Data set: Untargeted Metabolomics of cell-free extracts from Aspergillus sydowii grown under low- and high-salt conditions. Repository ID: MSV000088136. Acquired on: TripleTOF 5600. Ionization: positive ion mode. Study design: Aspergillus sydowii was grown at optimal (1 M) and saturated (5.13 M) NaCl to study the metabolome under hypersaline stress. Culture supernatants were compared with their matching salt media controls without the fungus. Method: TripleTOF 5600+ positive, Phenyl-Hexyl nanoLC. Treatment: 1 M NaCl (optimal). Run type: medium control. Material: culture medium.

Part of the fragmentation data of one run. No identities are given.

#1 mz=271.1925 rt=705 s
strong (>30%): 271.1913 229.2124 229.0890 202.1034 193.1392 183.1108 183.0498
medium (5-30%): 228.1294 225.0582 211.0581 203.1079 201.0637 197.0337 186.0325 184.1354 181.0372 165.1071 162.0773 155.1181 143.0949 123.1161 57.0726

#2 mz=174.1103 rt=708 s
strong (>30%): 156.1044 132.1035 128.1089 86.0982

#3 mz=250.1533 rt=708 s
strong (>30%): 216.1218 204.0093 202.1063 200.1266 158.9756 158.0014 145.0540 143.0952
medium (5-30%): 245.1487 232.0630 232.0168 222.1357 204.0606 198.1553 188.9848 180.1086 176.0882 173.9934 159.0680 138.0658 123.1178 116.9694

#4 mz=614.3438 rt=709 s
strong (>30%): 426.2736 398.2753 327.2042 313.1868 299.2086 189.0874
medium (5-30%): 426.3042 398.3013 381.2578 324.2316 285.1895 270.1784 242.1844 228.1370 225.1671 211.1531 197.1690
weak (<5%): 614.3403 359.1903 299.2287 157.0933 129.1029

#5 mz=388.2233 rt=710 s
strong (>30%): 371.2292
medium (5-30%): 327.2039 177.1128 133.0864 89.0609
weak (<5%): 355.0690 283.1773 265.1669 221.1383 216.1226

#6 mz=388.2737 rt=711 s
strong (>30%): 371.2298
medium (5-30%): 177.1129 133.0861 89.0607
weak (<5%): 327.2057 283.1762 265.1678 221.1397 216.1238

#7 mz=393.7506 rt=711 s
strong (>30%): 375.7630 284.1903 202.1067 184.1700 120.0565
medium (5-30%): 385.2715 376.2129 375.7834 354.2525 343.7116 302.2091 302.1913 285.1885 284.2126 280.1003 234.1751 193.1344 184.1324 181.1032 166.1642 123.1178 81.0704

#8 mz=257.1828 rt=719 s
strong (>30%): 202.1073 199.1441
medium (5-30%): 257.1850 245.1523 243.1491 227.1435 171.1494 144.1005 143.0943 123.1162
weak (<5%): 246.1621 203.1110 193.1406 190.1271 179.1209 158.1212 145.1258 145.0516 130.0676 126.1300 81.0739 72.0833

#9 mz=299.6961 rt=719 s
strong (>30%): 299.7004 245.1469 202.1049 193.1387 184.1305 143.0937 123.1167
medium (5-30%): 293.1943 284.1821 284.0466 265.1665 250.1536 246.1417 243.1527 227.1335 216.1235 215.1187 203.1042 145.0511 102.0960 85.0675 81.0727

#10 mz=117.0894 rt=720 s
strong (>30%): 59.0518
medium (5-30%): 117.0909
weak (<5%): 89.0597

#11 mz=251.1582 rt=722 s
strong (>30%): 251.1615 233.1371 202.1208 139.0386
medium (5-30%): 233.0990 233.0862 223.1271 205.0856 202.1062 187.1009 177.0595 163.1152 149.0274 149.0161 143.0961 139.0490 126.0919 123.1152 121.0279 121.0230 120.0560
weak (<5%): 209.1169

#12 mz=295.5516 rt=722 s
strong (>30%): 245.1509 223.8236 216.1238 203.1103 202.1076 143.0945 123.1170
medium (5-30%): 291.6981 265.1709 262.1680 261.8345 251.1577 250.1559 246.1540 228.1393 227.1393 224.1573 217.1267 193.1394 159.0652 145.0490 124.1199

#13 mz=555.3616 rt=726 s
strong (>30%): 555.3661
medium (5-30%): 341.2477 298.1995
weak (<5%): 423.3342 416.2303 309.0135 300.2245 299.0764 261.1321 242.1353 216.1321 216.1186 202.1060 166.1614 140.1370 123.1192 86.1010 84.0842

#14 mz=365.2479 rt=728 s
strong (>30%): 319.0433 202.1075
medium (5-30%): 345.2390 318.2151 303.2021 302.1905 285.1788 284.1910 245.1475 234.1773 228.1182 193.1431 184.1399 184.1305 164.1129 162.0822 145.0481 143.0959 123.1216 102.0921
weak (<5%): 284.8556 81.0694

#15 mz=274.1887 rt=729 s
strong (>30%): 245.1510 202.1074 145.0477 123.1174
medium (5-30%): 257.1657 256.1328 251.1730 246.1496 243.1500 234.1814 233.1261 228.1295 227.1328 211.1448 193.1402 190.1279 184.1347 169.0952 162.0708 156.1035 143.0936 81.0721

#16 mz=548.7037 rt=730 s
strong (>30%): 289.0819 288.0832 261.1228
medium (5-30%): 518.3501 476.8244 476.3364 476.3133 451.3141 375.7648 368.7648 367.7491 318.0693 318.0465 316.0444 315.0582 315.0363 262.1315 170.1505 169.0612
weak (<5%): 368.7402 334.7356 260.1206

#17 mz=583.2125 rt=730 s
strong (>30%): 565.2051
medium (5-30%): 533.3329 476.3185 432.7819 375.7671 334.7322 325.7266 284.6843 216.1224 184.1695
weak (<5%): 567.3793 547.1772 485.2951 485.2758 426.2713 327.2342 305.0915 298.2002 285.1886 284.1824 202.1040 166.1574

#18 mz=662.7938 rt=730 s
strong (>30%): 403.1674 403.0637 402.6681 402.1693 272.1080
medium (5-30%): 617.1600 571.1621 571.1428 565.2251 526.1726 421.0797 385.0828 383.0612 362.0670 359.0716 357.0424 315.0409 313.0388 283.0941 273.1081 261.1225 169.0656

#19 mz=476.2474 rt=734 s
strong (>30%): 476.2508 216.1214
medium (5-30%): 262.1312
weak (<5%): 458.2240 412.2762 334.7311 298.2022 244.1184 242.1362 202.1073 176.0917 159.0658 123.1168

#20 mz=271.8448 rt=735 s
strong (>30%): 223.8217 202.1096 193.1371 123.1172 102.0942
medium (5-30%): 271.8455 254.1385 251.8566 245.1591 243.1382 232.8236 231.0170 231.0047 230.2269 203.1108 185.1304 184.1680 173.1269 170.1502 145.0472 143.0954 81.0649

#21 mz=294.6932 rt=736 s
strong (>30%): 216.1229 202.1067 193.1402 123.1171
medium (5-30%): 284.1832 250.1557 245.1517 234.1822 228.1238 227.1370 223.8237 206.1476 184.1306 173.1244 159.0655 145.0491 143.0948 102.0922 81.0710
weak (<5%): 285.1895 250.8507 243.1448

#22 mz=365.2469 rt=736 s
strong (>30%): 302.1964 285.1854 284.1851 202.1075
medium (5-30%): 345.2475 334.7304 327.2278 325.2234 324.2236 317.8788 284.6867 265.1650 245.1495 228.1284 227.1422 203.1115 193.1385 184.1356 145.0518 143.0948 123.1160 102.0932

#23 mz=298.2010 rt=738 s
strong (>30%): 298.2009 282.0526 216.1234
weak (<5%): 266.0190 159.0649

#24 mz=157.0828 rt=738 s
strong (>30%): 111.0834 83.0876
medium (5-30%): 139.0857 139.0713 129.0965 121.1053 121.0665 98.9889 97.0683 69.0731 55.0586 55.0243
weak (<5%): 139.1126 87.0813 67.0585

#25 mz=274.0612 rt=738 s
strong (>30%): 202.1078 193.1390 123.1153
medium (5-30%): 256.0381 245.1395 243.1491 228.1239 227.1484 200.0151 190.1269 184.1336 162.0757 156.1048 145.0556 143.0953 102.0927 84.0835 81.0709
weak (<5%): 265.1600 250.8507 145.0444 123.0776

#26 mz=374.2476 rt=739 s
strong (>30%): 358.0704 303.2092 269.9981 250.1567 216.1234 202.1090 171.1276
medium (5-30%): 356.1458 341.2433 312.7169 284.6839 284.1869 268.9983 268.0019 258.1676 245.1506 184.1342 159.0679 145.0482 143.0942 140.1452 123.1162

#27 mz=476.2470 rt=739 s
strong (>30%): 476.2488 262.1288
medium (5-30%): 244.1180 216.1227
weak (<5%): 458.2424 418.1856 298.2091 202.0646 187.0580 159.0655 123.1196 81.0742

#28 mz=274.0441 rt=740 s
strong (>30%): 202.1076 123.1172
medium (5-30%): 274.0466 271.1732 256.0403 245.1513 243.1463 233.1255 233.0125 228.1249 227.1409 227.0022 223.8263 203.1118 193.1395 190.1254 184.1337 162.0789 145.0497 143.0941 102.0912 81.0702

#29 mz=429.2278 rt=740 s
strong (>30%): 211.1434
medium (5-30%): 411.0660 409.1924 385.2939 383.1360 367.1943 365.1289 365.1075 341.0229 334.7294 295.1121 295.0919 229.1571 219.0552 202.1079 177.1094 163.0929 147.0700 133.0863 103.0364 89.0666 89.0584

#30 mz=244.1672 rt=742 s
strong (>30%): 226.1803 226.1542 211.1450 202.1033 185.0748 183.1530 167.0691 120.0582
medium (5-30%): 208.1734 198.0383 182.1142 170.1080 168.0816 145.0510 141.1076 138.1294 125.0713 123.1147 69.0739

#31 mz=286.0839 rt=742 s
strong (>30%): 226.0526
medium (5-30%): 286.0834 202.1070 143.0934
weak (<5%): 284.1920 284.1776 268.1903 246.1770 228.1223 227.1338 123.1153

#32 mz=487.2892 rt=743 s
strong (>30%): 277.1519 211.1457
medium (5-30%): 249.1680
weak (<5%): 451.3837 451.3649 441.1713 213.0436 136.0757

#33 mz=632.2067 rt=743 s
strong (>30%): 448.1339 300.0746 256.0018
medium (5-30%): 466.1282 430.1466 422.0717 422.0540 404.1363 404.0753 360.1481 344.1109 282.0808 238.0158 226.0060
weak (<5%): 264.0680 237.9893 228.0038

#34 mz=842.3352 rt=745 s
strong (>30%): 466.1414 448.1299 300.0765
medium (5-30%): 632.2067 422.0660 404.1407 256.0037 226.0047
weak (<5%): 614.1981 360.1488 318.0893 282.0696

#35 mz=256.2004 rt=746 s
strong (>30%): 211.1424 202.1097
medium (5-30%): 245.1449 239.1547 239.1274 238.1509 238.1294 228.1157 220.1368 215.0408 210.0022 198.1273 197.0332 183.0960 169.1102 168.0758 145.0496 143.0923 130.0640 123.1191 89.0626
weak (<5%): 124.1225

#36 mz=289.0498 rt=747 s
strong (>30%): 202.1083 143.0944 123.1174
medium (5-30%): 285.1870 284.6860 284.1871 250.1556 245.1495 243.1477 228.1267 227.1404 216.1226 203.1117 193.1397 190.1257 184.1349 162.0761 145.0502 124.1208 81.0713
weak (<5%): 271.1719 159.0661

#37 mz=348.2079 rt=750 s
strong (>30%): 348.2071 276.8340 273.1576 262.1277 250.1564 216.1224 202.1086 143.0953 123.1173
medium (5-30%): 324.2246 302.1949 284.1872 277.1739 246.1531 245.1507 244.1197 228.1275 203.1102 190.1246 184.1354 159.0655 145.0496

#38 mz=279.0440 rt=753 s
strong (>30%): 149.0236
medium (5-30%): 245.1472 205.0859 202.1076 143.0940 123.1171
weak (<5%): 243.1476 193.1407 190.1268 184.1349 162.0732 145.0473

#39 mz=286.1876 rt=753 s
strong (>30%): 226.0543 202.1070 123.1164
medium (5-30%): 284.1905 270.1718 268.1099 246.1766 245.1476 243.1485 227.1384 203.1127 193.1405 184.1354 166.0788 165.0763 156.1028 148.0676 145.0515 143.0931 130.0568 129.0542 122.0664

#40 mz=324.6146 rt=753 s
strong (>30%): 202.1078 143.0952
medium (5-30%): 305.7095 303.1961 302.1969 295.8103 284.6841 284.1892 258.1709 245.1500 243.1480 228.1242 216.1318 208.8106 203.1111 193.1377 184.1317 171.1253 145.0479 123.1152 102.0935 87.0433

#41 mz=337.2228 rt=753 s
strong (>30%): 202.1071 123.1170
medium (5-30%): 324.2265 302.1977 286.1816 285.1884 284.6912 284.1859 250.1550 245.1532 227.1375 223.8223 216.1245 203.1112 193.1390 184.1342 159.0651 145.0489 143.0951 124.1206 102.0908 81.0717

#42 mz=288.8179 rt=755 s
strong (>30%): 202.1075 123.1170
medium (5-30%): 285.1848 284.1873 250.1559 245.1499 243.1480 228.1270 227.1391 216.1226 203.1104 193.1399 190.1244 184.1338 162.0755 145.0492 143.0946 102.0915 81.0709
weak (<5%): 284.6855 159.0660 124.1198

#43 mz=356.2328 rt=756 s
strong (>30%): 346.1552 315.1725 284.1866 202.1087 123.1182
medium (5-30%): 356.2371 347.2357 345.2385 341.2439 306.1155 302.1947 285.1941 285.1771 268.0009 267.0116 266.9943 245.1472 227.1382 184.1323 145.0482 143.0963 81.0737

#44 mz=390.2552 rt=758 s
strong (>30%): 202.1065 193.1370
medium (5-30%): 384.7343 378.0489 372.1839 361.4384 361.2622 361.0300 327.2120 326.7182 324.2141 318.2259 311.1962 302.2020 285.1747 284.6936 284.1826 184.1352 145.0450 143.0955 123.1151 102.0929

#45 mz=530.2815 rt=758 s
strong (>30%): 513.2627 305.1523 265.1544
medium (5-30%): 361.1978 147.0627 133.0802

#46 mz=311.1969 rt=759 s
strong (>30%): 202.1084 123.1179
medium (5-30%): 311.1966 302.1904 293.1293 285.1961 284.2025 284.1786 271.1820 250.1548 246.1455 243.1457 217.1322 216.1258 204.1166 203.1107 184.1353 162.0762 145.0510 143.0975 124.1210 81.0730

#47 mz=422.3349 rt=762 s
strong (>30%): 212.1475 211.1451 182.1903

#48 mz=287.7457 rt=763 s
strong (>30%): 202.1087 123.1171
medium (5-30%): 285.1796 284.6890 284.1862 271.1754 250.1582 245.1519 243.1484 228.1302 227.1424 216.1247 203.1123 193.1405 190.1247 185.1218 184.1334 162.0767 156.1398 145.0497 143.0960 81.0714

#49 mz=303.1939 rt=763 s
strong (>30%): 202.1083 123.1194
medium (5-30%): 303.1955 285.1892 285.1467 284.1894 271.1754 245.1509 243.1532 230.1130 228.1221 227.1342 203.1069 190.1243 184.1322 163.0833 162.0763 156.1048 145.0480 143.0957 124.1262 81.0732

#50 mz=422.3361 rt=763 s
strong (>30%): 212.1489 211.1462 182.1908

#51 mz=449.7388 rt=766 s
strong (>30%): 345.1726 344.6773 344.1767 211.1446
medium (5-30%): 346.0138 269.0530 268.0685 267.0632 266.0544 265.0482 253.0274 252.0392 251.0292 212.1478 209.1262 182.1308 181.1355 154.0749
weak (<5%): 283.0915 255.9860 239.0630 239.0365

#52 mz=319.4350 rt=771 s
strong (>30%): 302.1989 202.1078 143.0942 123.1171
medium (5-30%): 293.1941 285.1843 284.6849 284.1851 250.1564 245.1496 243.1466 228.1260 227.1403 216.1232 215.1170 203.1122 193.1391 190.1258 184.1346 145.0503 102.0913 81.0714

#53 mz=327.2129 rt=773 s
strong (>30%): 202.1087 143.0942 123.1165
medium (5-30%): 324.2235 302.1990 285.1826 284.1876 281.0501 271.1689 250.1532 245.1497 234.1712 228.1280 227.1411 216.1249 193.1435 190.1246 184.1344 174.9929 168.1408 145.0477 81.0706

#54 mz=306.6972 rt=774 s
strong (>30%): 202.1084 123.1179
medium (5-30%): 302.1977 293.1928 285.1893 284.1869 259.1666 258.1692 250.1512 245.1522 243.1533 234.1693 228.1348 227.1400 216.1231 203.1111 193.1419 184.1347 162.0801 145.0494 143.0958 81.0703

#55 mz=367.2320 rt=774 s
strong (>30%): 367.2288 346.1582 284.6862 284.1856 250.1533 245.1454 216.1302 202.1070 184.1378 171.1250 143.0964 123.1182
medium (5-30%): 356.2261 348.0587 285.1731 243.1630 227.1393 203.1084 84.0883 81.0704 58.0674
weak (<5%): 140.1415

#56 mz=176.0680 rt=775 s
strong (>30%): 176.0692 158.0595
medium (5-30%): 159.1004 130.0661 118.0665
weak (<5%): 159.0424 158.0025 141.0863 114.9463 72.9433

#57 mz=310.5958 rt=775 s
strong (>30%): 302.1938 202.1085 123.1163
medium (5-30%): 291.9407 290.1920 284.1892 258.1701 245.1499 243.1508 228.1261 216.1264 215.1221 193.1387 190.1224 184.1323 171.1275 156.1010 145.0479 143.0944 124.1164 102.0906 81.0703

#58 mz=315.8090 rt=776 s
strong (>30%): 284.1833 202.1086 123.1170
medium (5-30%): 302.1971 285.1780 250.1555 245.1516 243.1466 234.1784 228.1207 227.1382 216.1215 203.1150 193.1393 190.1247 184.1315 162.0766 145.0489 143.0922 102.0912 85.0637 81.0729

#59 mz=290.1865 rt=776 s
strong (>30%): 245.1456 245.1268 202.1136 148.0981 143.0923
medium (5-30%): 284.6926 284.1929 284.1774 265.1646 243.1432 237.1125 227.1399 216.1237 145.0566 123.1184 84.0786 81.0735
weak (<5%): 154.0726 145.0396

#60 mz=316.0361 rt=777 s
strong (>30%): 202.1086 145.0484 143.0946 123.1171
medium (5-30%): 302.1979 298.1284 285.1845 284.1890 270.1327 250.1528 245.1510 243.1448 228.1288 227.1373 216.1243 203.1111 193.1409 184.1343 162.0781 159.0671 134.0664 81.0712

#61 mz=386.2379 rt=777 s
strong (>30%): 386.2400 369.2229 369.2050 345.0605 299.0449 202.1064 184.1360 123.1165 87.0450
medium (5-30%): 324.2159 305.7106 301.0771 284.6842 264.1115 264.1017 216.1174 177.1160 145.0506 143.0939 84.0783 81.0739
weak (<5%): 351.2151

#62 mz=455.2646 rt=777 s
strong (>30%): 245.1288 211.1450
medium (5-30%): 437.3289 425.7735 324.2132 302.1992 284.6856 284.1862 246.1344 202.1056 143.0970 123.1178
weak (<5%): 291.1873 285.2003 285.1834 228.1206 227.1361 216.1193 203.1081 184.1368 156.1020 154.0718

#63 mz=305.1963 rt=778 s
strong (>30%): 216.1241 202.1084 123.1178
medium (5-30%): 285.1841 284.1871 250.1570 245.1498 243.1490 228.1283 227.1383 217.1250 203.1114 190.1251 184.1338 162.0786 159.0663 145.0497 143.0946 81.0720
weak (<5%): 271.1738 256.8293 124.1217
